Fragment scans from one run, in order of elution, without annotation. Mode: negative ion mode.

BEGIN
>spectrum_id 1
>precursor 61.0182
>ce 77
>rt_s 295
|M/Z|height|
|---:|---:|
|61.0182|1.000|
END

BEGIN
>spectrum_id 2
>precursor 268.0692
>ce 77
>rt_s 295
|M/Z|height|
|---:|---:|
|85.0691|0.207|
|95.0881|0.232|
|140.8660|0.184|
|153.0654|0.559|
|170.0923|1.000|
|226.1570|0.539|
END

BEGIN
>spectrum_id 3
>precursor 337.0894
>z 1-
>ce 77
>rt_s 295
|M/Z|height|
|---:|---:|
|61.9886|1.000|
|68.8475|0.512|
|181.4796|0.591|
END

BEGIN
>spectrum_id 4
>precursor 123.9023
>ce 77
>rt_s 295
|M/Z|height|
|---:|---:|
|40.2808|0.046|
|43.2759|0.048|
|56.8101|0.048|
|70.4265|0.051|
|74.3026|0.043|
|123.9023|1.000|
END

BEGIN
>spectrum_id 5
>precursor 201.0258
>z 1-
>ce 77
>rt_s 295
|M/Z|height|
|---:|---:|
|55.9766|0.015|
|59.0139|1.000|
|70.8877|0.014|
|157.0361|0.048|
|201.0260|0.065|
END

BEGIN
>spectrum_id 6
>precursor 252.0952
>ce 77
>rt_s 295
|M/Z|height|
|---:|---:|
|60.5116|0.052|
|63.2594|0.045|
|72.0091|0.240|
|73.6988|0.044|
|83.7116|0.051|
|112.4446|0.049|
|153.0657|0.511|
|170.0919|1.000|
|222.6556|0.047|
END

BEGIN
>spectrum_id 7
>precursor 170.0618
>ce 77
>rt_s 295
|M/Z|height|
|---:|---:|
|72.0093|0.430|
|97.0757|0.072|
|109.0757|0.121|
|153.0656|1.000|
END

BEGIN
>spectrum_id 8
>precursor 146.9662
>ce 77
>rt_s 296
|M/Z|height|
|---:|---:|
|45.9936|0.043|
|61.9885|1.000|
|71.0502|0.011|
END

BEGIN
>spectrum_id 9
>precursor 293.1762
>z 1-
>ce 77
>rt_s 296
|M/Z|height|
|---:|---:|
|71.0139|0.073|
|96.9603|0.055|
|155.9350|0.028|
|163.8410|0.026|
|192.1150|0.079|
|220.1471|0.512|
|220.1716|0.045|
|221.1549|1.000|
|222.0382|0.026|
|236.1056|0.623|
|236.1342|0.049|
END

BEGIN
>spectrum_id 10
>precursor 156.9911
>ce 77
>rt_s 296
|M/Z|height|
|---:|---:|
|59.0139|1.000|
|80.0330|0.111|
|143.9981|0.096|
END

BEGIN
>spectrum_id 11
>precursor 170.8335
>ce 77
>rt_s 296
|M/Z|height|
|---:|---:|
|72.0093|0.194|
|73.0072|0.054|
|73.0126|0.282|
|97.0755|0.102|
|153.0659|0.160|
|154.0691|1.000|
|170.8337|0.196|
END

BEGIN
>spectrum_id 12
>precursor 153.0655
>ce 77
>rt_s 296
|M/Z|height|
|---:|---:|
|43.2622|0.087|
|63.5067|0.095|
|64.2438|0.100|
|68.1790|0.094|
|69.8374|0.080|
|70.5363|0.104|
|85.3510|0.100|
|109.0759|0.311|
|112.4202|0.100|
|153.0655|1.000|
END

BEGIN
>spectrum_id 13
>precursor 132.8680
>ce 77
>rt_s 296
|M/Z|height|
|---:|---:|
|46.2987|0.014|
|58.8294|0.017|
|64.7544|0.015|
|66.0098|0.026|
|81.4330|0.013|
|85.8523|0.015|
|119.4779|0.014|
|132.8681|1.000|
END

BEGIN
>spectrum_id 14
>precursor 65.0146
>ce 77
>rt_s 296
|M/Z|height|
|---:|---:|
|55.7942|0.029|
|65.0147|1.000|
END

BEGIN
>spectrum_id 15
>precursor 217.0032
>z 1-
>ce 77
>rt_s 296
|M/Z|height|
|---:|---:|
|50.3674|0.061|
|59.0139|1.000|
|174.9928|0.236|
|217.0043|0.094|
END

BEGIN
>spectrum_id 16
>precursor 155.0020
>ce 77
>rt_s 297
|M/Z|height|
|---:|---:|
|40.1431|0.831|
|48.2557|1.000|
|49.8454|0.933|
END

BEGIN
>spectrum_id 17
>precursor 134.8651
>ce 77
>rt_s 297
|M/Z|height|
|---:|---:|
|55.0545|0.015|
|87.9307|0.013|
|99.9261|0.017|
|134.8657|1.000|
END

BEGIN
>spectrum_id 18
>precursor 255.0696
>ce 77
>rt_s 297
|M/Z|height|
|---:|---:|
|61.9884|1.000|
|112.0326|0.031|
END

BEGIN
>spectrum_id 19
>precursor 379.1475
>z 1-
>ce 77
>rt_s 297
|M/Z|height|
|---:|---:|
|72.0093|0.081|
|153.0652|0.425|
|170.0922|1.000|
|286.1841|0.058|
|333.3228|0.063|
END

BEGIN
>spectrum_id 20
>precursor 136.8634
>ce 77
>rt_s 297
|M/Z|height|
|---:|---:|
|46.0016|0.057|
|54.0000|0.040|
|80.9653|0.045|
|90.0962|0.066|
|136.8631|1.000|
END

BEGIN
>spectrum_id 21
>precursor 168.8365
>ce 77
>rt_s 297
|M/Z|height|
|---:|---:|
|72.0092|0.504|
|96.0721|0.118|
|105.9117|0.044|
|108.0724|0.135|
|152.0621|1.000|
|168.8365|0.253|
END

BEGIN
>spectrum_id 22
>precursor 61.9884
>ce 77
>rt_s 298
|M/Z|height|
|---:|---:|
|45.9935|0.071|
|61.9885|1.000|
END

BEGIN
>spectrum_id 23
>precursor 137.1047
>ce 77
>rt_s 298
|M/Z|height|
|---:|---:|
|46.0015|0.007|
|137.1048|1.000|
END

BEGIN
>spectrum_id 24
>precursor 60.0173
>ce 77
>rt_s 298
|M/Z|height|
|---:|---:|
|60.0173|1.000|
END

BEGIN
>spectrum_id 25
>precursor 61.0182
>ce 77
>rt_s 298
|M/Z|height|
|---:|---:|
|61.0182|1.000|
END

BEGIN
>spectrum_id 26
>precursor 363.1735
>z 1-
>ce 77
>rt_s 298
|M/Z|height|
|---:|---:|
|72.0094|0.117|
|109.0758|0.028|
|145.0651|0.026|
|153.0657|0.452|
|154.8931|0.025|
|170.0920|1.000|
|241.2976|0.026|
END

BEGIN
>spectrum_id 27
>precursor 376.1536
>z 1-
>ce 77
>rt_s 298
|M/Z|height|
|---:|---:|
|121.0353|1.000|
|165.0131|0.936|
|177.1879|0.957|
|201.2006|0.873|
|254.9261|0.996|
END

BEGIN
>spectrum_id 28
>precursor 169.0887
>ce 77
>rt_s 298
|M/Z|height|
|---:|---:|
|72.0092|0.557|
|96.0722|0.065|
|108.0726|0.155|
|152.0622|1.000|
|169.0891|0.546|
END

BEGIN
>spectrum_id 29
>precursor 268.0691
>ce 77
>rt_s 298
|M/Z|height|
|---:|---:|
|72.0094|0.212|
|153.0660|0.577|
|170.0928|1.000|
|226.1551|0.252|
END

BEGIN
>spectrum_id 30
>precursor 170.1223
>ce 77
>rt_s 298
|M/Z|height|
|---:|---:|
|72.0092|0.408|
|97.0756|0.072|
|109.0756|0.117|
|153.0655|1.000|
END

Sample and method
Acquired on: Thermo Orbitrap Exploris 240
This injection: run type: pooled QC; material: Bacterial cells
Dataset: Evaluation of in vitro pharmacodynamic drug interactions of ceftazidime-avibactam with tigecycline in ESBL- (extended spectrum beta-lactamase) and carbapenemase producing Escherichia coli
